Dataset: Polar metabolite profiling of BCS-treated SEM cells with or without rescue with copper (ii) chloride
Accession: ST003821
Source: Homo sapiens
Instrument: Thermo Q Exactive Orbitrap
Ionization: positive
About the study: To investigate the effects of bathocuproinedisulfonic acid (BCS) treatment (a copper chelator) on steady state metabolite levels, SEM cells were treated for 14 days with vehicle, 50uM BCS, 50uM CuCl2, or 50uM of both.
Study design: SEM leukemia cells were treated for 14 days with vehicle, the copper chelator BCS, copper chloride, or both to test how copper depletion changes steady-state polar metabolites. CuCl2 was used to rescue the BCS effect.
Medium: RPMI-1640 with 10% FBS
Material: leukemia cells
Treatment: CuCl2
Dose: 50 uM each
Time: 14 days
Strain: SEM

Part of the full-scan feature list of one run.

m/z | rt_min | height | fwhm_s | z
177.112 | 9.48 | 6.0e4 | 16 | -
267.097 | 9.51 | 4.9e5 | 10 | 1
229.082 | 9.51 | 3.8e5 | 9 | -
559.020 | 9.51 | 1.5e5 | 7 | -
210.097 | 9.51 | 1.4e5 | 7 | -
810.499 | 9.51 | 1.3e5 | 7 | -
130.059 | 9.51 | 1.2e5 | 9 | -
358.071 | 9.51 | 1.1e5 | 24 | -
252.108 | 9.53 | 8.1e5 | 10 | -
130.044 | 9.53 | 6.8e5 | 10 | -
227.114 | 9.53 | 4.4e5 | 9 | -
371.041 | 9.53 | 3.5e5 | 19 | -
130.042 | 9.53 | 3.1e5 | 7 | -
120.044 | 9.53 | 2.9e5 | 10 | -
480.113 | 9.53 | 2.7e5 | 9 | -
148.938 | 9.53 | 2.6e5 | 10 | -
194.085 | 9.53 | 2.3e5 | 27 | -
518.256 | 9.53 | 2.2e5 | 22 | -
335.081 | 9.53 | 2.1e5 | 31 | -
148.039 | 9.53 | 1.8e5 | 7 | -
339.063 | 9.53 | 1.7e5 | 9 | -
391.181 | 9.53 | 1.6e5 | 7 | -
351.992 | 9.53 | 1.5e5 | 6 | -
173.165 | 9.53 | 1.4e5 | 34 | -
490.176 | 9.53 | 1.3e5 | 7 | -
195.088 | 9.53 | 1.3e5 | 73 | -
204.044 | 9.53 | 1.3e5 | 30 | -
317.082 | 9.56 | 7.0e5 | 10 | -
226.038 | 9.56 | 6.5e5 | 10 | -
295.112 | 9.56 | 5.9e5 | 9 | -
333.059 | 9.56 | 3.6e5 | 9 | -
85.028 | 9.56 | 3.4e5 | 10 | -
153.071 | 9.56 | 3.3e5 | 10 | -
147.189 | 9.56 | 2.5e5 | 10 | -
666.129 | 9.56 | 2.5e5 | 13 | -
351.032 | 9.56 | 2.5e5 | 7 | -
186.016 | 9.56 | 2.4e5 | 9 | -
359.147 | 9.56 | 2.4e5 | 9 | -
365.104 | 9.56 | 2.4e5 | 19 | -
495.075 | 9.56 | 2.2e5 | 9 | -
152.032 | 9.56 | 2.1e5 | 6 | -
370.002 | 9.56 | 2.0e5 | 9 | -
477.063 | 9.56 | 1.6e5 | 7 | -
115.095 | 9.56 | 1.6e5 | 538 | -
150.076 | 9.56 | 1.6e5 | 9 | -
213.094 | 9.56 | 1.6e5 | 9 | -
146.165 | 9.56 | 1.5e5 | 19 | -
145.097 | 9.56 | 1.5e5 | 10 | -
129.333 | 9.56 | 1.3e5 | 7 | -
247.088 | 9.56 | 1.3e5 | 19 | -
109.101 | 9.56 | 1.2e5 | 19 | -
180.087 | 9.56 | 1.1e5 | 12 | -
131.047 | 9.58 | 4.0e5 | 12 | -
250.051 | 9.58 | 3.1e5 | 21 | -
107.065 | 9.58 | 3.0e5 | 10 | -
244.165 | 9.58 | 2.5e5 | 24 | -
120.056 | 9.58 | 1.8e5 | 47 | -
333.176 | 9.58 | 1.6e5 | 7 | -
87.104 | 9.58 | 1.5e5 | 28 | -
195.003 | 9.58 | 1.5e5 | 6 | -
103.955 | 9.58 | 9.9e4 | 16 | -
85.052 | 9.58 | 9.3e4 | 13 | -
71.085 | 9.58 | 6.6e4 | 12 | -
79.043 | 9.61 | 3.1e5 | 10 | -
86.096 | 9.61 | 2.3e5 | 6 | -
80.049 | 9.61 | 2.1e5 | 15 | -
328.109 | 9.61 | 1.4e5 | 49 | -
169.122 | 9.61 | 1.0e5 | 18 | -
353.107 | 9.63 | 7.0e5 | 7 | -
90.091 | 9.63 | 4.0e5 | 53 | -
421.110 | 9.63 | 3.4e5 | 6 | -
89.055 | 9.63 | 3.4e5 | 10 | -
538.134 | 9.63 | 2.8e5 | 9 | -
375.089 | 9.63 | 2.5e5 | 9 | -
198.053 | 9.63 | 2.3e5 | 7 | -
148.048 | 9.63 | 2.1e5 | 12 | -
393.289 | 9.63 | 2.1e5 | 59 | -
71.072 | 9.63 | 1.8e5 | 13 | -
192.138 | 9.63 | 1.5e5 | 27 | -
327.077 | 9.63 | 1.2e5 | 77 | -
111.055 | 9.63 | 1.2e5 | 33 | -
399.127 | 9.65 | 6.3e5 | 9 | -
284.032 | 9.65 | 4.5e5 | 12 | -
156.042 | 9.65 | 2.3e5 | 19 | -
280.162 | 9.65 | 1.4e5 | 95 | -
185.291 | 9.68 | 5.8e5 | 13 | -
182.866 | 9.68 | 5.7e5 | 18 | -
449.087 | 9.68 | 2.8e5 | 10 | -
211.096 | 9.68 | 1.8e5 | 27 | -
214.180 | 9.68 | 1.4e5 | 28 | -
91.783 | 9.70 | 2.2e5 | 10 | -
228.232 | 9.70 | 1.4e5 | 58 | -
314.146 | 9.70 | 1.3e5 | 44 | -
73.065 | 9.70 | 1.2e5 | 24 | -
118.065 | 9.70 | 1.0e5 | 43 | -
86.096 | 9.73 | 7.2e5 | 16 | -
265.111 | 9.73 | 6.5e5 | 30 | -
185.293 | 9.73 | 4.3e5 | 13 | -
297.587 | 9.73 | 2.7e5 | 7 | -
405.093 | 9.73 | 2.4e5 | 9 | -
518.256 | 9.73 | 2.2e5 | 40 | -
487.072 | 9.73 | 1.9e5 | 10 | -
122.071 | 9.73 | 1.8e5 | 25 | -
173.165 | 9.73 | 1.8e5 | 25 | -
386.161 | 9.73 | 1.7e5 | 12 | -
241.154 | 9.73 | 1.7e5 | 40 | -
120.102 | 9.73 | 1.1e5 | 25 | -
116.107 | 9.73 | 1.1e5 | 49 | -
104.107 | 9.75 | 6.8e5 | 7 | -
182.868 | 9.75 | 6.0e5 | 10 | -
572.185 | 9.75 | 5.5e5 | 7 | -
162.076 | 9.75 | 4.2e5 | 13 | -
71.073 | 9.75 | 3.8e5 | 18 | -
176.055 | 9.75 | 2.9e5 | 9 | -
366.023 | 9.75 | 2.7e5 | 16 | -
307.575 | 9.75 | 1.6e5 | 10 | -
279.180 | 9.75 | 1.1e5 | 30 | -
184.055 | 9.78 | 4.5e5 | 12 | -
184.094 | 9.78 | 3.5e5 | 12 | -
378.122 | 9.78 | 3.3e5 | 7 | -
184.102 | 9.78 | 2.8e5 | 25 | -
213.160 | 9.78 | 2.3e5 | 762 | -
254.108 | 9.78 | 1.9e5 | 24 | -
147.080 | 9.78 | 1.2e5 | 9 | -
184.057 | 9.80 | 5.9e5 | 22 | -
390.101 | 9.80 | 2.9e5 | 10 | -
461.358 | 9.80 | 2.6e5 | 143 | -
582.209 | 9.80 | 2.4e5 | 6 | -
220.082 | 9.80 | 2.3e5 | 30 | -
144.048 | 9.80 | 2.0e5 | 15 | -
434.333 | 9.80 | 1.6e5 | 37 | -
100.039 | 9.80 | 1.4e5 | 12 | -
116.034 | 9.83 | 2.9e5 | 16 | -
416.000 | 9.83 | 2.7e5 | 46 | -
184.039 | 9.83 | 2.3e5 | 15 | -
167.034 | 9.83 | 1.8e5 | 25 | -
184.140 | 9.83 | 1.5e5 | 21 | -
294.116 | 9.83 | 1.3e5 | 38 | -
506.256 | 9.83 | 1.3e5 | 49 | -
183.102 | 9.83 | 1.1e5 | 194 | -
276.195 | 9.83 | 1.1e5 | 35 | -
101.071 | 9.83 | 9.6e4 | 18 | -
263.049 | 9.85 | 6.9e5 | 31 | -
128.107 | 9.85 | 1.2e5 | 37 | -
713.114 | 9.85 | 1.2e5 | 12 | -
76.458 | 9.85 | 1.1e5 | 7 | -
118.123 | 9.85 | 9.4e4 | 43 | -
76.458 | 9.88 | 2.5e5 | 10 | -
298.096 | 9.88 | 2.5e5 | 18 | -
405.196 | 9.88 | 1.7e5 | 7 | -
398.081 | 9.88 | 1.7e5 | 10 | -
121.045 | 9.88 | 1.5e5 | 13 | -
296.096 | 9.88 | 1.2e5 | 27 | -
691.132 | 9.90 | 7.4e5 | 12 | -
88.039 | 9.90 | 3.3e5 | 13 | -
529.046 | 9.90 | 2.8e5 | 16 | -
92.046 | 9.90 | 1.9e5 | 18 | -
438.219 | 9.90 | 1.9e5 | 34 | -
445.382 | 9.90 | 1.5e5 | 58 | -
227.183 | 9.90 | 1.3e5 | 61 | -
330.008 | 9.90 | 1.3e5 | 25 | -
116.143 | 9.90 | 1.3e5 | 22 | -
536.165 | 9.90 | 1.2e5 | 292 | -
156.102 | 9.90 | 1.2e5 | 45 | -
109.101 | 9.90 | 1.0e5 | 12 | -
149.060 | 9.93 | 3.4e5 | 528 | -
177.033 | 9.93 | 1.6e5 | 9 | -
252.997 | 9.93 | 1.3e5 | 107 | -
335.081 | 9.93 | 1.3e5 | 9 | -
171.076 | 9.93 | 1.1e5 | 25 | -
234.097 | 9.93 | 1.1e5 | 9 | -
360.149 | 9.93 | 1.0e5 | 22 | -
124.039 | 9.93 | 1.0e5 | 69 | -
421.321 | 9.93 | 9.7e4 | 18 | -
112.076 | 9.93 | 9.1e4 | 102 | -
121.966 | 9.93 | 8.5e4 | 88 | -
563.119 | 9.95 | 2.8e5 | 13 | -
273.000 | 9.95 | 2.4e5 | 10 | -
478.097 | 9.95 | 2.4e5 | 15 | -
336.139 | 9.95 | 2.1e5 | 12 | -
441.269 | 9.95 | 1.9e5 | 19 | -
445.977 | 9.95 | 1.7e5 | 87 | -
172.116 | 9.95 | 1.7e5 | 42 | -
126.266 | 9.95 | 1.7e5 | 10 | -
168.123 | 9.95 | 1.6e5 | 24 | -
195.087 | 9.95 | 1.6e5 | 24 | -
340.988 | 9.95 | 1.5e5 | 9 | -
457.302 | 9.95 | 1.4e5 | 12 | -
302.243 | 9.95 | 1.3e5 | 90 | -
319.019 | 9.95 | 1.1e5 | 34 | -
293.195 | 9.95 | 1.0e5 | 30 | -
328.056 | 9.95 | 8.6e4 | 10 | -
461.206 | 9.95 | 8.5e4 | 13 | -
365.206 | 9.95 | 7.8e4 | 19 | -
716.152 | 9.98 | 4.9e5 | 15 | 1
376.025 | 9.98 | 4.9e5 | 10 | -
309.079 | 9.98 | 4.7e5 | 10 | -
530.054 | 9.98 | 3.6e5 | 15 | -
140.011 | 9.98 | 2.9e5 | 12 | -
379.106 | 9.98 | 2.5e5 | 13 | -
214.071 | 9.98 | 2.3e5 | 27 | -
430.035 | 9.98 | 2.0e5 | 12 | -
309.226 | 9.98 | 1.7e5 | 67 | -
290.268 | 9.98 | 1.7e5 | 27 | -
378.067 | 9.98 | 1.5e5 | 18 | -
203.055 | 9.98 | 1.5e5 | 37 | -
178.123 | 9.98 | 1.2e5 | 39 | -
270.115 | 9.98 | 1.1e5 | 15 | -
681.477 | 9.98 | 9.8e4 | 69 | -
322.056 | 9.98 | 9.5e4 | 9 | -
489.073 | 9.98 | 8.9e4 | 7 | -
428.383 | 9.98 | 8.6e4 | 13 | -
158.154 | 10.00 | 8.2e5 | 209 | -
491.090 | 10.00 | 4.3e5 | 15 | -
543.026 | 10.00 | 3.1e5 | 16 | -
293.098 | 10.00 | 2.6e5 | 10 | -
310.111 | 10.00 | 2.5e5 | 10 | -
229.199 | 10.00 | 2.0e5 | 24 | -
213.123 | 10.00 | 1.4e5 | 28 | -
170.045 | 10.00 | 1.3e5 | 25 | -
91.054 | 10.00 | 1.3e5 | 121 | -
142.086 | 10.00 | 1.1e5 | 512 | -
123.092 | 10.00 | 9.0e4 | 58 | -
161.128 | 10.02 | 2.8e5 | 13 | -
251.000 | 10.02 | 2.4e5 | 119 | -
211.169 | 10.02 | 1.4e5 | 36 | -
583.045 | 10.02 | 1.3e5 | 13 | -
388.341 | 10.02 | 1.3e5 | 33 | -
198.185 | 10.02 | 1.2e5 | 37 | -
176.962 | 10.02 | 1.0e5 | 21 | -
123.117 | 10.02 | 1.0e5 | 46 | -
147.080 | 10.02 | 1.0e5 | 22 | -
393.102 | 10.02 | 9.9e4 | 13 | -
148.080 | 10.02 | 8.4e4 | 10 | -
321.053 | 10.05 | 6.4e5 | 12 | -
250.092 | 10.05 | 4.9e5 | 25 | -
195.003 | 10.05 | 4.2e5 | 15 | -
549.033 | 10.05 | 1.5e5 | 15 | -
184.108 | 10.05 | 1.1e5 | 6 | -
304.050 | 10.05 | 1.0e5 | 31 | -
287.221 | 10.05 | 9.8e4 | 12 | -
161.096 | 10.05 | 9.3e4 | 105 | -
372.317 | 10.05 | 8.6e4 | 24 | -
245.077 | 10.07 | 2.4e5 | 22 | -
489.114 | 10.07 | 2.2e5 | 7 | -
448.047 | 10.07 | 1.9e5 | 13 | -
238.092 | 10.07 | 1.8e5 | 24 | -
190.071 | 10.07 | 1.6e5 | 33 | -
208.081 | 10.07 | 1.6e5 | 36 | -
237.196 | 10.07 | 1.4e5 | 94 | -
297.134 | 10.07 | 1.4e5 | 66 | -
480.073 | 10.07 | 1.2e5 | 18 | -
168.011 | 10.07 | 1.2e5 | 43 | -
365.104 | 10.07 | 1.1e5 | 19 | -
200.164 | 10.07 | 1.0e5 | 87 | -
232.081 | 10.07 | 9.2e4 | 31 | -
104.071 | 10.10 | 8.1e5 | 132 | -
263.087 | 10.10 | 5.8e5 | 13 | 1
358.367 | 10.10 | 1.5e5 | 64 | -
280.101 | 10.10 | 1.4e5 | 28 | -
222.097 | 10.10 | 1.2e5 | 16 | -
188.055 | 10.10 | 1.1e5 | 9 | -
189.123 | 10.10 | 1.1e5 | 164 | -
235.056 | 10.10 | 9.8e4 | 25 | -
413.021 | 10.10 | 8.6e4 | 69 | -
215.066 | 10.10 | 7.7e4 | 12 | -
74.023 | 10.10 | 7.2e4 | 7 | -
146.081 | 10.10 | 6.9e4 | 9 | -
184.966 | 10.10 | 6.4e4 | 16 | -
120.066 | 10.12 | 7.0e5 | 12 | -
84.044 | 10.12 | 4.3e5 | 27 | -
200.056 | 10.12 | 1.6e5 | 30 | -
278.087 | 10.12 | 1.6e5 | 25 | -
178.071 | 10.12 | 1.2e5 | 19 | -
472.128 | 10.12 | 1.1e5 | 24 | -
414.977 | 10.12 | 9.8e4 | 16 | -
179.128 | 10.12 | 9.5e4 | 164 | -
215.016 | 10.12 | 8.5e4 | 9 | -
172.170 | 10.12 | 8.2e4 | 501 | -
279.180 | 10.12 | 8.0e4 | 117 | -
261.242 | 10.12 | 7.9e4 | 149 | -
295.056 | 10.12 | 7.2e4 | 16 | -
295.210 | 10.12 | 6.0e4 | 28 | -
102.055 | 10.15 | 4.2e5 | 37 | -
170.058 | 10.15 | 2.6e5 | 28 | -
174.040 | 10.15 | 2.2e5 | 12 | -
131.034 | 10.15 | 1.7e5 | 18 | -
264.071 | 10.15 | 1.7e5 | 13 | -
399.109 | 10.15 | 1.4e5 | 9 | -
410.021 | 10.15 | 1.2e5 | 16 | -
142.050 | 10.15 | 1.1e5 | 63 | -
248.076 | 10.15 | 1.1e5 | 27 | -
155.034 | 10.15 | 6.9e4 | 24 | -
187.097 | 10.15 | 6.3e4 | 27 | -
236.076 | 10.17 | 4.2e5 | 27 | -
212.043 | 10.17 | 2.1e5 | 7 | -
347.096 | 10.17 | 1.7e5 | 9 | -
147.092 | 10.17 | 1.4e5 | 157 | -
247.044 | 10.17 | 1.4e5 | 10 | -
611.096 | 10.17 | 1.2e5 | 12 | -
139.075 | 10.17 | 1.1e5 | 506 | -
174.998 | 10.17 | 1.1e5 | 28 | -
169.134 | 10.17 | 9.3e4 | 48 | -
181.122 | 10.17 | 9.1e4 | 124 | -
156.029 | 10.17 | 7.8e4 | 7 | -
106.086 | 10.17 | 7.3e4 | 16 | -
242.066 | 10.17 | 7.1e4 | 12 | -
337.000 | 10.17 | 7.0e4 | 18 | -
399.993 | 10.17 | 6.8e4 | 9 | -
522.251 | 10.17 | 6.5e4 | 48 | -
191.066 | 10.20 | 3.3e5 | 18 | -
450.017 | 10.20 | 3.0e5 | 21 | -
332.044 | 10.20 | 1.5e5 | 22 | -
791.149 | 10.20 | 1.5e5 | 12 | -
237.169 | 10.20 | 1.2e5 | 516 | -
252.159 | 10.20 | 9.7e4 | 39 | -
315.058 | 10.20 | 9.4e4 | 7 | -
180.087 | 10.20 | 8.7e4 | 12 | -
435.217 | 10.20 | 7.7e4 | 46 | -
219.057 | 10.20 | 7.2e4 | 30 | -
186.113 | 10.20 | 7.1e4 | 13 | -
236.998 | 10.20 | 6.8e4 | 16 | -
625.111 | 10.22 | 4.5e5 | 12 | 1
652.049 | 10.22 | 3.3e5 | 13 | 1
260.053 | 10.22 | 1.7e5 | 10 | -
307.063 | 10.22 | 1.4e5 | 18 | -
342.102 | 10.22 | 1.3e5 | 19 | -
185.056 | 10.22 | 1.3e5 | 16 | -
646.041 | 10.22 | 1.3e5 | 13 | -
506.013 | 10.22 | 1.2e5 | 12 | -
258.061 | 10.22 | 1.2e5 | 15 | -
426.989 | 10.22 | 1.2e5 | 12 | -
302.107 | 10.22 | 1.0e5 | 13 | -
96.044 | 10.22 | 8.8e4 | 30 | -
457.303 | 10.22 | 7.9e4 | 74 | -
146.118 | 10.22 | 6.8e4 | 143 | -
158.081 | 10.22 | 6.7e4 | 15 | -
230.139 | 10.22 | 6.3e4 | 45 | -
405.008 | 10.25 | 3.4e5 | 12 | -
322.016 | 10.25 | 3.1e5 | 22 | -
168.065 | 10.25 | 2.4e5 | 12 | -
422.035 | 10.25 | 2.1e5 | 12 | -
187.180 | 10.25 | 1.8e5 | 226 | -
126.055 | 10.25 | 1.5e5 | 12 | -
255.065 | 10.25 | 1.5e5 | 10 | -
214.180 | 10.25 | 1.2e5 | 272 | -
351.091 | 10.25 | 1.1e5 | 15 | -
263.076 | 10.25 | 1.0e5 | 12 | -
87.104 | 10.25 | 9.0e4 | 31 | -
72.081 | 10.25 | 8.6e4 | 54 | -
267.084 | 10.25 | 8.4e4 | 71 | -
155.070 | 10.25 | 6.2e4 | 18 | -
144.066 | 10.27 | 5.7e5 | 12 | -
136.062 | 10.27 | 4.6e5 | 59 | -
276.118 | 10.27 | 2.9e5 | 15 | -
324.058 | 10.27 | 2.2e5 | 10 | -
95.102 | 10.27 | 1.4e5 | 48 | -
477.367 | 10.27 | 1.4e5 | 55 | -
418.004 | 10.27 | 1.3e5 | 24 | -
139.058 | 10.27 | 1.2e5 | 12 | -
116.143 | 10.27 | 1.1e5 | 71 | -
360.112 | 10.27 | 1.0e5 | 22 | -
708.506 | 10.27 | 8.9e4 | 23 | -
708.042 | 10.27 | 7.5e4 | 9 | -
89.079 | 10.27 | 6.4e4 | 36 | -
139.123 | 10.27 | 6.4e4 | 26 | -
615.150 | 10.30 | 3.4e5 | 10 | 1
637.132 | 10.30 | 6.2e4 | 7 | -
233.065 | 10.32 | 2.0e5 | 15 | -
255.009 | 10.32 | 1.8e5 | 25 | -
365.067 | 10.32 | 1.4e5 | 40 | -
206.066 | 10.32 | 1.3e5 | 31 | -
215.055 | 10.32 | 1.2e5 | 12 | -
210.100 | 10.32 | 9.6e4 | 29 | -
313.175 | 10.32 | 8.0e4 | 488 | -
664.454 | 10.32 | 7.4e4 | 34 | -
124.076 | 10.32 | 6.2e4 | 14 | -
270.116 | 10.32 | 6.2e4 | 259 | -
251.041 | 10.35 | 2.5e5 | 12 | -
277.139 | 10.35 | 2.5e5 | 9 | -
235.092 | 10.35 | 2.2e5 | 13 | -
231.097 | 10.37 | 7.0e5 | 12 | 1
912.160 | 10.37 | 8.1e4 | 6 | -
965.093 | 10.37 | 7.9e4 | 9 | -
171.040 | 10.37 | 7.5e4 | 6 | -
275.087 | 10.40 | 7.0e5 | 11 | 1
254.087 | 10.40 | 1.5e5 | 29 | -
248.042 | 10.40 | 1.5e5 | 17 | -
364.091 | 10.40 | 1.3e5 | 12 | -
177.112 | 10.40 | 6.2e4 | 223 | -
271.027 | 10.42 | 2.3e5 | 15 | -
291.949 | 10.42 | 1.8e5 | 14 | -
187.071 | 10.42 | 1.4e5 | 11 | -
453.033 | 10.42 | 1.1e5 | 11 | -
284.097 | 10.42 | 1.0e5 | 23 | -
332.976 | 10.42 | 6.9e4 | 9 | -
257.077 | 10.42 | 6.5e4 | 6 | -
173.044 | 10.42 | 6.3e4 | 20 | -
231.011 | 10.45 | 5.0e5 | 12 | -
164.055 | 10.45 | 3.0e5 | 23 | -
